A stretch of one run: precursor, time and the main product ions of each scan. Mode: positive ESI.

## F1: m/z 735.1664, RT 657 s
ms2 <- data.frame(mz = c(158.963, 226.951, 362.927, 365.136, 421.230, 430.915, 498.909, 690.455, 733.485, 735.169),
  intensity = c(0.19, 1.00, 0.23, 0.15, 0.19, 0.67, 0.15, 0.12, 0.25, 0.94))

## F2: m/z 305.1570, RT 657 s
ms2 <- data.frame(mz = c(80.046, 81.053, 177.047, 190.017, 212.236, 221.034, 246.217, 303.145, 303.290, 305.157),
  intensity = c(0.02, 0.02, 0.01, 0.02, 0.04, 0.02, 0.02, 0.06, 0.01, 1.00))

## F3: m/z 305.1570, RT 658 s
ms2 <- data.frame(mz = c(91.056, 92.058, 113.062, 136.112, 168.003, 212.240, 216.845, 303.146, 303.239, 305.156),
  intensity = c(0.04, 0.01, 0.02, 0.01, 0.02, 0.05, 0.02, 0.04, 0.02, 1.00))

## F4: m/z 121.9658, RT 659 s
ms2 <- data.frame(mz = c(80.941, 103.958, 104.009, 121.965),
  intensity = c(0.02, 0.03, 0.01, 1.00))

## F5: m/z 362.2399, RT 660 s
ms2 <- data.frame(mz = c(90.976, 158.964, 226.951, 227.953, 362.241),
  intensity = c(0.41, 0.29, 0.48, 0.03, 1.00))

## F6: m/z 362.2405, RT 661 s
ms2 <- data.frame(mz = c(90.977, 158.964, 163.078, 226.916, 226.951, 348.769, 360.368, 362.241),
  intensity = c(0.23, 0.28, 0.02, 0.03, 0.38, 0.02, 0.04, 1.00))

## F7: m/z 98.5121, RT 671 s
ms2 <- data.frame(mz = c(77.998, 86.008, 87.005, 88.087, 90.947, 93.002, 95.014, 96.009, 97.011),
  intensity = c(0.13, 0.05, 1.00, 0.05, 0.17, 0.05, 0.05, 0.91, 0.38))

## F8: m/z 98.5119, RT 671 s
ms2 <- data.frame(mz = c(83.999, 87.004, 88.026, 90.947, 96.009, 97.010),
  intensity = c(0.05, 1.00, 0.05, 0.12, 0.76, 0.36))

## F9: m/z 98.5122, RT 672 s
ms2 <- data.frame(mz = c(77.992, 86.003, 87.004, 90.948, 96.009, 97.011),
  intensity = c(0.04, 0.05, 0.94, 0.05, 1.00, 0.15))

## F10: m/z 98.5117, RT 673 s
ms2 <- data.frame(mz = c(80.978, 86.009, 87.005, 90.946, 95.012, 96.010, 97.009),
  intensity = c(0.05, 0.13, 1.00, 0.15, 0.04, 0.76, 0.27))

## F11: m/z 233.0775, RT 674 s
ms2 <- data.frame(mz = c(113.967, 116.972, 136.931, 170.915, 186.966, 188.926, 209.940, 210.946, 211.942, 233.076),
  intensity = c(0.12, 0.09, 0.09, 0.15, 0.09, 0.21, 0.09, 0.08, 0.67, 1.00))

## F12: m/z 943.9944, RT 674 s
ms2 <- data.frame(mz = c(304.908, 337.097, 487.755, 581.674, 852.167, 867.135, 876.056, 901.612, 921.999, 943.990),
  intensity = c(0.08, 0.09, 0.07, 0.07, 0.07, 0.11, 0.07, 0.08, 0.08, 1.00))

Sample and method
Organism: Homo sapiens
Instrument: maXis
Preparation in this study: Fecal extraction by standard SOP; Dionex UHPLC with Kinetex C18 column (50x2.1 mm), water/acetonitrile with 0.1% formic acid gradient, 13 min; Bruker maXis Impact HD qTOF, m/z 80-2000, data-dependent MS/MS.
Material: feces
Dataset: Danone fermentation study
